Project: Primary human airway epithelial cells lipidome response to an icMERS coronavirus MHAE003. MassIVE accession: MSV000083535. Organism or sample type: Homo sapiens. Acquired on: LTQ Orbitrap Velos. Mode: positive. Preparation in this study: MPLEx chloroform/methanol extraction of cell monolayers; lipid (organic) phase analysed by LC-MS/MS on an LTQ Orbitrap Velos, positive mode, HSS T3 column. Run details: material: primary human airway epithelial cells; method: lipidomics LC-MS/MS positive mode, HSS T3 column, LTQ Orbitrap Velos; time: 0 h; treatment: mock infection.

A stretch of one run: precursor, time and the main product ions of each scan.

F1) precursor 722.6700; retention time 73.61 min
m/z 705.8052 (I 100)
m/z 704.7017 (I 42)
m/z 665.9791 (I 14)
m/z 662.8434 (I 8)
m/z 664.8707 (I 7)
m/z 663.8792 (I 6)
m/z 646.8435 (I 5)
m/z 667.0676 (I 5)
m/z 687.0791 (I 4)
m/z 372.3358 (I 4)

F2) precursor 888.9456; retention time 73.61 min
m/z 184.0728 (I 100)
m/z 123.1169 (I 82)
m/z 604.6340 (I 77)
m/z 109.1012 (I 76)
m/z 870.9377 (I 73)
m/z 95.0856 (I 73)
m/z 97.1015 (I 63)
m/z 267.2686 (I 58)
m/z 356.3861 (I 56)
m/z 368.3931 (I 53)

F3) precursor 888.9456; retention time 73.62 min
m/z 872.1956 (I 100)
m/z 871.2478 (I 26)
m/z 854.1890 (I 19)
m/z 604.8518 (I 5)

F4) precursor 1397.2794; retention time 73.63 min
m/z 1145.2358 (I 100)
m/z 822.8230 (I 94)
m/z 794.0615 (I 89)
m/z 794.9617 (I 82)
m/z 1146.2627 (I 78)
m/z 821.1394 (I 74)
m/z 767.0606 (I 70)
m/z 792.9762 (I 62)
m/z 1379.8381 (I 52)
m/z 1353.2094 (I 41)

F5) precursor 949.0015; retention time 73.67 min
m/z 676.8676 (I 100)
m/z 678.8719 (I 71)
m/z 650.8355 (I 69)
m/z 675.8800 (I 42)
m/z 578.7516 (I 40)
m/z 649.8430 (I 38)
m/z 648.8199 (I 36)
m/z 819.1807 (I 33)
m/z 933.2208 (I 26)
m/z 932.1913 (I 25)

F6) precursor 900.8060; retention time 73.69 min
m/z 664.9858 (I 100)
m/z 883.2308 (I 11)
m/z 882.2163 (I 10)
m/z 865.1837 (I 4)

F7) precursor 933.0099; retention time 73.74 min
m/z 916.3027 (I 100)
m/z 898.2511 (I 92)
m/z 915.2601 (I 53)
m/z 880.2802 (I 19)
m/z 897.4177 (I 10)
m/z 914.3778 (I 8)
m/z 633.8852 (I 8)
m/z 858.1892 (I 5)
m/z 872.7690 (I 5)
m/z 875.1891 (I 4)

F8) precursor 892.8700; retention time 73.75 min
m/z 201.1270 (I 100)
m/z 173.0960 (I 29)
m/z 202.1304 (I 21)
m/z 219.1378 (I 7)

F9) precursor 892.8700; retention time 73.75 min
m/z 876.1600 (I 100)
m/z 875.3568 (I 87)
m/z 201.2036 (I 48)
m/z 619.8585 (I 26)
m/z 858.0216 (I 21)
m/z 874.2386 (I 16)
m/z 837.0123 (I 14)
m/z 805.1893 (I 10)
m/z 829.1720 (I 10)
m/z 537.8274 (I 10)

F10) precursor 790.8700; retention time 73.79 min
m/z 592.9320 (I 100)
m/z 774.0920 (I 80)
m/z 605.7897 (I 59)
m/z 773.0803 (I 40)
m/z 534.9156 (I 8)
m/z 426.6812 (I 4)

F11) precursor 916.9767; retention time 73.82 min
m/z 883.1881 (I 100)
m/z 901.2391 (I 23)
m/z 900.3353 (I 10)
m/z 865.1691 (I 10)
m/z 594.9611 (I 5)
m/z 899.6302 (I 5)

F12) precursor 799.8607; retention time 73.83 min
m/z 782.0438 (I 100)
m/z 669.0166 (I 14)
m/z 716.0995 (I 14)
m/z 673.9971 (I 12)
m/z 645.9214 (I 12)
m/z 547.7410 (I 11)
m/z 561.8335 (I 11)
m/z 667.9465 (I 11)
m/z 575.8192 (I 11)
m/z 603.7974 (I 11)

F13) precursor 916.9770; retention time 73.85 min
m/z 882.1711 (I 100)
m/z 900.2489 (I 30)
m/z 899.2362 (I 12)
m/z 864.1295 (I 12)
m/z 594.8564 (I 9)
m/z 881.3146 (I 6)
m/z 650.9277 (I 5)
m/z 898.3824 (I 4)
m/z 882.8502 (I 4)
m/z 843.2744 (I 4)

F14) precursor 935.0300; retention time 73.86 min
m/z 917.3016 (I 100)
m/z 900.2037 (I 14)
m/z 899.1920 (I 12)
m/z 918.1920 (I 9)
m/z 916.5240 (I 9)

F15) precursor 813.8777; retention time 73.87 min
m/z 796.1172 (I 100)
m/z 184.1088 (I 17)
m/z 631.9420 (I 14)
m/z 758.1060 (I 14)
m/z 645.9664 (I 13)
m/z 716.1107 (I 13)
m/z 603.8563 (I 13)
m/z 674.0647 (I 12)
m/z 589.8956 (I 12)
m/z 687.9655 (I 12)

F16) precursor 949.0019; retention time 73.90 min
m/z 931.3195 (I 100)
m/z 914.2267 (I 75)
m/z 677.9413 (I 60)
m/z 592.9202 (I 54)
m/z 932.1506 (I 42)
m/z 930.5396 (I 40)
m/z 884.2582 (I 35)
m/z 675.9587 (I 26)
m/z 896.2944 (I 25)
m/z 649.8184 (I 23)

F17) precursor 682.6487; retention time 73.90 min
m/z 184.0752 (I 100)
m/z 334.0779 (I 92)
m/z 185.8483 (I 88)
m/z 262.7211 (I 86)
m/z 160.0964 (I 85)
m/z 300.8818 (I 84)
m/z 591.1734 (I 77)
m/z 646.4436 (I 75)
m/z 156.9651 (I 71)

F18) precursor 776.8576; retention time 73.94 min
m/z 760.0345 (I 100)
m/z 759.0897 (I 25)
m/z 758.4247 (I 5)

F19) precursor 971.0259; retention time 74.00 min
m/z 97.1010 (I 100)
m/z 109.1014 (I 99)
m/z 915.9185 (I 86)
m/z 358.7246 (I 84)
m/z 954.0198 (I 81)
m/z 567.6376 (I 80)
m/z 953.0196 (I 80)
m/z 449.0253 (I 77)
m/z 123.1170 (I 77)
m/z 95.0856 (I 74)

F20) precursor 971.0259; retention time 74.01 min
m/z 955.2457 (I 100)
m/z 954.2837 (I 67)
m/z 953.3878 (I 25)
m/z 688.8461 (I 21)
m/z 936.0299 (I 17)
m/z 937.3228 (I 15)
m/z 687.7893 (I 9)
m/z 689.9265 (I 6)
m/z 914.1733 (I 5)
m/z 603.8417 (I 5)

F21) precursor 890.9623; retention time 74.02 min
m/z 874.2347 (I 100)
m/z 873.3757 (I 16)
m/z 856.1826 (I 8)
m/z 872.3562 (I 4)
m/z 595.9099 (I 4)

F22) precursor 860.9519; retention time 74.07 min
m/z 844.1389 (I 100)
m/z 843.2311 (I 48)
m/z 842.5511 (I 8)
m/z 577.8250 (I 5)

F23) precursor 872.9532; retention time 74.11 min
m/z 855.1949 (I 100)
m/z 856.1517 (I 76)
m/z 636.9183 (I 45)
m/z 838.2035 (I 35)
m/z 687.8304 (I 32)
m/z 815.1132 (I 12)
m/z 854.2910 (I 12)
m/z 837.2313 (I 10)
m/z 816.1398 (I 10)
m/z 184.0828 (I 9)

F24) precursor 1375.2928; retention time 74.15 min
m/z 1358.9227 (I 100)
m/z 1316.1533 (I 57)
m/z 1357.9635 (I 41)
m/z 1318.7303 (I 30)
m/z 1331.0568 (I 28)
m/z 1347.0278 (I 27)
m/z 1288.7371 (I 26)
m/z 1331.7400 (I 26)
m/z 766.0292 (I 26)
m/z 852.8129 (I 21)

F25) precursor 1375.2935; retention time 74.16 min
m/z 1357.7450 (I 100)
m/z 791.0332 (I 29)
m/z 736.8857 (I 16)
m/z 1275.5607 (I 14)
m/z 1290.8123 (I 13)
m/z 1258.7848 (I 12)
m/z 778.1223 (I 12)
m/z 685.1442 (I 11)
m/z 628.9510 (I 10)
m/z 960.6777 (I 10)

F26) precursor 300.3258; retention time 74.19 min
m/z 286.3447 (I 100)
m/z 94.0443 (I 76)
m/z 176.1316 (I 61)
m/z 242.2656 (I 53)
m/z 128.0990 (I 52)
m/z 223.7703 (I 37)
m/z 222.2607 (I 35)
m/z 210.2618 (I 34)
m/z 219.2704 (I 27)
m/z 157.1834 (I 25)

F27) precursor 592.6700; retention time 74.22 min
m/z 574.7734 (I 100)

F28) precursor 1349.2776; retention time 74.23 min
m/z 1332.8872 (I 100)
m/z 1290.4387 (I 38)
m/z 1291.1299 (I 31)
m/z 1331.8806 (I 27)
m/z 1289.2542 (I 23)
m/z 1314.7377 (I 21)
m/z 765.9025 (I 19)
m/z 1294.5997 (I 16)
m/z 579.6973 (I 16)
m/z 956.1017 (I 15)

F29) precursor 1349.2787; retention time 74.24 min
m/z 1331.8021 (I 100)
m/z 764.9322 (I 32)
m/z 1236.9720 (I 17)
m/z 1289.7277 (I 16)
m/z 708.9695 (I 14)
m/z 1330.6422 (I 13)
m/z 1328.1825 (I 12)
m/z 736.9742 (I 10)
m/z 819.0779 (I 10)
m/z 1133.5430 (I 9)

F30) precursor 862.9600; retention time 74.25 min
m/z 862.9648 (I 100)
m/z 843.9450 (I 20)
m/z 549.6175 (I 19)
m/z 844.9466 (I 15)
m/z 605.6797 (I 11)
m/z 548.6118 (I 10)
m/z 591.6638 (I 8)
m/z 577.6480 (I 7)
m/z 550.6196 (I 6)
m/z 606.6816 (I 5)
